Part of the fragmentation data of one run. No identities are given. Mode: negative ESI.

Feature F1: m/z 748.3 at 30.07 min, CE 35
x: [470.3, 471.5, 543.5, 568.4, 569.5, 586.3, 633.2, 640.4, 658.4, 688.5, 703.5, 712.4, 729.7, 730.5]
rel: [206, 128, 115, 183, 115, 1000, 42, 41, 362, 43, 47, 49, 61, 73]

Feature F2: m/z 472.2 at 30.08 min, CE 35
x: [300.2, 343.0, 385.2, 404.3, 411.2, 429.2, 454.2]
rel: [437, 273, 76, 1000, 91, 234, 288]

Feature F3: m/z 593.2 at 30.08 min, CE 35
x: [221.1, 251.1, 257.1, 293.1, 340.2, 350.4, 431.7, 467.2, 501.2, 513.0, 547.0, 548.4, 549.4, 551.5, 555.0, 557.0, 561.8, 563.1, 575.2, 575.8]
rel: [99, 107, 76, 93, 95, 56, 60, 44, 61, 45, 70, 74, 1000, 45, 85, 224, 142, 459, 125, 41]

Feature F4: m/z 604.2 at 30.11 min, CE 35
x: [470.3, 471.3, 472.3, 488.3, 489.3, 570.4, 585.2, 586.3, 587.3]
rel: [43, 76, 53, 389, 1000, 51, 83, 90, 99]

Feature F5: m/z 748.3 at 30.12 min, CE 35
x: [470.3, 471.3, 543.4, 568.3, 586.4, 628.4, 633.3, 658.4, 704.6, 712.5, 730.3]
rel: [120, 192, 56, 269, 1000, 65, 94, 681, 56, 53, 86]

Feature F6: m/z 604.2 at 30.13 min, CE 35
x: [472.3, 488.3, 489.3, 490.3, 569.4, 570.3, 586.3, 587.3]
rel: [53, 310, 1000, 186, 43, 41, 57, 115]

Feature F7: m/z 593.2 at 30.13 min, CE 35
x: [220.9, 231.2, 251.1, 281.1, 293.3, 377.2, 395.6, 411.4, 423.6, 427.4, 430.9, 462.3, 467.2, 495.3, 501.0, 503.4, 547.2, 548.2, 549.4, 557.1, 563.2, 570.9, 574.6, 575.6]
rel: [59, 64, 74, 257, 118, 57, 43, 42, 43, 64, 109, 65, 148, 57, 44, 234, 135, 91, 1000, 205, 723, 149, 113, 83]

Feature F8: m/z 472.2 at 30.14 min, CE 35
x: [300.2, 343.1, 385.4, 386.2, 404.3, 411.2, 429.3, 454.2]
rel: [357, 305, 44, 53, 1000, 54, 120, 207]

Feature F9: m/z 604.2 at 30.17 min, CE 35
x: [374.3, 471.3, 472.3, 488.5, 489.3, 569.4, 585.2, 586.3, 587.3]
rel: [41, 70, 62, 577, 1000, 65, 46, 88, 127]

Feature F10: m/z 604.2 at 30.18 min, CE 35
x: [471.3, 472.3, 488.4, 489.3, 490.3, 569.2, 570.3, 586.2, 587.2]
rel: [58, 60, 426, 1000, 239, 46, 52, 101, 136]

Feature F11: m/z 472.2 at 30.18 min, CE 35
x: [300.1, 343.1, 385.4, 404.3, 410.8, 411.4, 428.8, 429.4, 454.3]
rel: [542, 258, 100, 1000, 78, 61, 41, 142, 168]

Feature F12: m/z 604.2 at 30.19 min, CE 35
x: [472.3, 473.4, 488.4, 489.3, 490.3, 491.3, 570.3, 571.3, 587.3, 588.3, 589.3]
rel: [81, 57, 81, 524, 1000, 416, 58, 88, 112, 156, 53]

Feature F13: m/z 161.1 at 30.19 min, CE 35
x: [58.9, 72.9, 84.8, 88.9, 96.9, 98.9, 100.9, 112.9, 130.9, 132.8, 143.0]
rel: [52, 41, 56, 1000, 109, 42, 84, 123, 251, 81, 78]

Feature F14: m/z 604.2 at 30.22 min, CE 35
x: [471.3, 472.3, 488.3, 489.3, 490.3, 569.3, 570.2, 586.3, 587.3]
rel: [52, 46, 349, 1000, 216, 43, 44, 67, 127]

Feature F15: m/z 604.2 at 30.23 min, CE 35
x: [472.4, 473.3, 488.3, 489.3, 490.3, 491.2, 570.4, 571.4, 587.2, 588.4, 589.3]
rel: [50, 44, 71, 552, 1000, 387, 61, 60, 107, 203, 51]

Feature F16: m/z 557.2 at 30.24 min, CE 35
x: [179.1, 192.3, 201.1, 205.0, 206.9, 214.9, 233.0, 245.2, 246.0, 251.1, 261.0, 269.3, 277.4, 287.0, 288.9, 293.1, 305.1, 329.9, 341.1, 359.2, 377.1, 391.3, 393.3, 395.0, 431.1, 437.2, 461.1, 466.1, 467.1, 469.0, 495.3, 511.1, 513.4, 521.3, 535.4, 539.2]
rel: [96, 61, 119, 65, 89, 81, 165, 85, 48, 285, 56, 58, 68, 284, 70, 76, 672, 162, 176, 68, 1000, 78, 134, 198, 167, 62, 105, 101, 115, 165, 68, 153, 727, 220, 73, 260]

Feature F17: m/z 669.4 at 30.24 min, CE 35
x: [299.3, 310.1, 352.4, 370.3, 483.1, 512.7, 536.5, 537.6, 554.5, 555.6, 614.1, 625.6, 627.6, 634.3, 651.6, 652.5]
rel: [61, 59, 51, 223, 93, 56, 117, 159, 1000, 117, 59, 63, 193, 43, 448, 372]

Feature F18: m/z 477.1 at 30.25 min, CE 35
x: [223.3, 247.1, 302.3, 314.3, 343.4, 377.5, 385.7, 402.3, 419.2, 431.3, 432.2, 457.8, 460.0]
rel: [51, 70, 147, 102, 133, 112, 44, 77, 151, 171, 1000, 44, 282]

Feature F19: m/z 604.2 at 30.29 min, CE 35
x: [471.0, 472.3, 473.2, 488.3, 489.3, 490.3, 491.3, 571.3, 587.3, 588.3, 589.4]
rel: [43, 46, 47, 90, 521, 1000, 318, 79, 91, 150, 52]

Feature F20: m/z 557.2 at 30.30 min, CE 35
x: [229.2, 233.3, 243.2, 245.1, 249.4, 251.2, 256.9, 259.0, 260.5, 269.1, 277.0, 287.1, 299.1, 305.1, 315.2, 317.4, 359.2, 376.4, 377.1, 395.0, 413.2, 431.3, 437.3, 445.3, 454.6, 467.1, 494.4, 495.9, 497.4, 509.1, 513.6, 519.2, 521.1, 528.1, 538.2, 539.0]
rel: [75, 210, 150, 278, 75, 299, 74, 118, 211, 122, 96, 399, 89, 551, 101, 78, 236, 128, 1000, 222, 126, 153, 139, 169, 118, 244, 409, 136, 74, 72, 476, 94, 347, 85, 135, 570]

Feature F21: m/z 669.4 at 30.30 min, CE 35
x: [327.9, 352.3, 370.4, 371.3, 424.1, 507.2, 523.2, 554.5, 609.3, 627.4, 634.1, 647.0, 651.4, 652.5, 653.7]
rel: [46, 107, 178, 63, 41, 53, 43, 1000, 76, 246, 47, 58, 537, 408, 57]

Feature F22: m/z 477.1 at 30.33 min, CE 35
x: [431.2]
rel: [1000]

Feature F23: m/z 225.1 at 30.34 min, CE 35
x: [179.0, 207.1]
rel: [1000, 48]

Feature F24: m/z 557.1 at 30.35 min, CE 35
x: [178.8, 202.3, 233.0, 251.0, 287.2, 289.5, 297.3, 303.3, 305.0, 333.3, 335.2, 359.0, 377.2, 395.3, 413.4, 419.2, 427.4, 431.1, 466.4, 467.4, 472.9, 476.6, 481.3, 488.1, 494.1, 495.3, 504.2, 511.1, 512.6, 513.5, 520.6, 521.3, 527.6, 537.8, 539.1, 541.8]
rel: [243, 137, 258, 107, 403, 303, 123, 209, 990, 133, 203, 150, 1000, 212, 168, 143, 111, 407, 142, 184, 151, 270, 352, 178, 178, 295, 165, 555, 198, 249, 146, 291, 198, 277, 240, 271]

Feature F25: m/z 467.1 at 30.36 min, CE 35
x: [341.0, 352.2, 423.1, 431.1, 432.0]
rel: [67, 69, 46, 1000, 42]

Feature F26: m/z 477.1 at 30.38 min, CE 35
x: [431.1]
rel: [1000]

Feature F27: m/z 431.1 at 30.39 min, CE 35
x: [161.1, 178.9, 251.1, 305.1, 401.1, 413.2]
rel: [82, 50, 289, 1000, 303, 457]

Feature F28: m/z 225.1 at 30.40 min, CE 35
x: [179.0, 205.0, 207.2]
rel: [1000, 52, 97]

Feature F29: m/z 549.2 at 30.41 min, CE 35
x: [173.1, 264.3, 281.1, 290.3, 295.3, 341.0, 351.6, 382.8, 387.3, 395.1, 403.4, 405.1, 411.4, 417.0, 425.2, 429.8, 433.4, 443.0, 453.1, 458.9, 460.9, 465.1, 471.4, 489.9, 502.7, 503.4, 504.1, 510.7, 512.8, 518.1, 530.5, 531.3, 547.0]
rel: [231, 106, 82, 183, 197, 363, 301, 94, 132, 161, 123, 72, 57, 58, 117, 193, 104, 131, 151, 865, 71, 136, 319, 165, 993, 1000, 108, 101, 203, 53, 342, 433, 73]

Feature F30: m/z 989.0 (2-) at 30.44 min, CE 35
x: [678.1, 679.4, 680.5, 697.3, 698.5, 739.6, 799.0, 800.2, 810.3, 810.9, 847.6, 848.5, 856.6, 858.7, 914.3, 922.0, 922.8, 923.7, 931.2, 931.8, 932.7, 949.3, 971.6, 972.5, 979.9, 980.5, 1219.7, 1262.6, 1263.7, 1452.7, 1620.9, 1621.8, 1717.8, 1718.8, 1719.6, 1846.6]
rel: [129, 102, 53, 239, 164, 53, 234, 63, 296, 65, 348, 108, 290, 215, 49, 69, 152, 88, 51, 1000, 134, 56, 553, 171, 112, 53, 67, 294, 228, 47, 116, 57, 582, 641, 138, 67]

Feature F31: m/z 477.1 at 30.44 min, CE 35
x: [333.2, 431.1, 441.0, 459.9]
rel: [41, 1000, 42, 52]

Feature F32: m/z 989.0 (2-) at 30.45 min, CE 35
x: [679.2, 697.3, 718.2, 725.9, 799.1, 810.0, 810.7, 847.4, 848.2, 856.8, 858.5, 859.2, 867.8, 914.7, 922.9, 931.7, 958.2, 971.3, 972.1, 1151.9, 1220.9, 1262.8, 1263.7, 1452.7, 1620.8, 1621.7, 1717.8, 1718.9, 1840.6, 1847.0, 1973.6]
rel: [80, 277, 41, 59, 306, 115, 74, 409, 149, 231, 226, 82, 94, 70, 130, 1000, 47, 366, 217, 46, 95, 354, 64, 82, 146, 131, 728, 406, 147, 53, 45]

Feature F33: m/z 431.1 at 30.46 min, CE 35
x: [233.1, 251.1, 305.2, 385.1, 395.0, 401.1, 412.2, 413.2]
rel: [131, 261, 1000, 71, 45, 326, 44, 196]

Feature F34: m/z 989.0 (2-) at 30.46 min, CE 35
x: [697.4, 698.5, 799.3, 847.7, 848.6, 856.5, 857.2, 858.4, 859.1, 923.1, 931.8, 932.6, 968.1, 971.8, 980.3, 1262.8, 1263.6, 1264.6, 1621.8, 1717.7, 1718.8, 1720.0, 1949.0]
rel: [95, 51, 93, 123, 81, 87, 79, 50, 109, 81, 368, 206, 49, 214, 114, 104, 55, 41, 42, 197, 370, 53, 1000]

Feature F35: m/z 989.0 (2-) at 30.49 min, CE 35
x: [679.4, 680.3, 697.4, 698.4, 726.2, 799.2, 810.3, 811.3, 847.7, 850.7, 856.8, 858.7, 859.6, 867.9, 907.0, 922.9, 931.8, 932.6, 958.3, 971.5, 972.1, 980.1, 997.4, 1262.6, 1263.7, 1264.7, 1620.9, 1621.9, 1622.9, 1717.8, 1718.8, 1719.7]
rel: [128, 68, 169, 51, 54, 214, 210, 57, 337, 42, 257, 228, 84, 55, 70, 169, 1000, 178, 54, 484, 76, 48, 49, 193, 139, 51, 112, 77, 43, 483, 563, 155]

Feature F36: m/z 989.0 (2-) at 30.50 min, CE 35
x: [678.6, 679.3, 697.3, 725.9, 739.3, 799.0, 810.0, 810.6, 847.7, 856.6, 858.8, 922.4, 923.4, 931.8, 958.6, 967.3, 970.7, 971.5, 972.2, 980.2, 1262.6, 1263.7, 1452.9, 1453.8, 1620.9, 1622.0, 1717.8, 1718.9, 1954.9]
rel: [45, 42, 177, 75, 54, 109, 72, 85, 412, 179, 242, 113, 81, 1000, 52, 77, 105, 152, 151, 41, 264, 129, 43, 59, 108, 49, 529, 387, 215]

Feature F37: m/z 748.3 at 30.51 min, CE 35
x: [470.3, 471.4, 543.3, 568.4, 569.4, 586.4, 628.4, 633.4, 658.4, 730.4]
rel: [211, 82, 97, 314, 83, 1000, 62, 57, 361, 83]

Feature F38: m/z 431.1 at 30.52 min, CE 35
x: [160.9, 179.0, 190.9, 207.0, 251.1, 305.1, 341.0, 387.1, 395.0, 401.2, 413.3]
rel: [51, 50, 80, 68, 381, 1000, 69, 88, 88, 407, 332]

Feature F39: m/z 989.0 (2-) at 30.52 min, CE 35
x: [677.6, 678.6, 697.4, 698.3, 726.0, 799.4, 810.2, 811.0, 847.8, 849.0, 856.9, 857.7, 858.9, 867.9, 914.6, 922.7, 924.0, 931.9, 932.7, 967.5, 968.2, 971.4, 972.4, 980.0, 980.7, 997.9, 1262.6, 1263.7, 1264.6, 1620.8, 1621.8, 1622.8, 1717.8, 1718.8, 1719.7, 1720.8]
rel: [94, 55, 258, 92, 65, 136, 89, 349, 464, 55, 284, 77, 325, 102, 56, 140, 68, 1000, 362, 110, 69, 357, 274, 272, 148, 91, 340, 193, 85, 56, 57, 63, 405, 752, 255, 112]

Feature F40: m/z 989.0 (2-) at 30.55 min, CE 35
x: [491.2, 677.6, 679.6, 697.4, 698.4, 799.1, 810.3, 811.2, 847.7, 848.6, 856.6, 857.3, 858.7, 922.6, 931.8, 932.6, 967.3, 971.3, 972.1, 980.1, 997.5, 1262.6, 1263.6, 1453.8, 1621.0, 1717.8, 1718.7, 1719.9]
rel: [53, 100, 71, 197, 43, 181, 168, 58, 275, 54, 182, 91, 148, 200, 1000, 144, 44, 235, 300, 159, 45, 109, 181, 48, 61, 512, 286, 105]

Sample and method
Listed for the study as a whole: food metagenome, blank sample
Mass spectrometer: LTQ-FT (Thermo Fisher Scientific)
Sample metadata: food: Bread; organism: food metagenome
Study: Untargeted metabolome analysis of foods using LC-MS (1)
Repository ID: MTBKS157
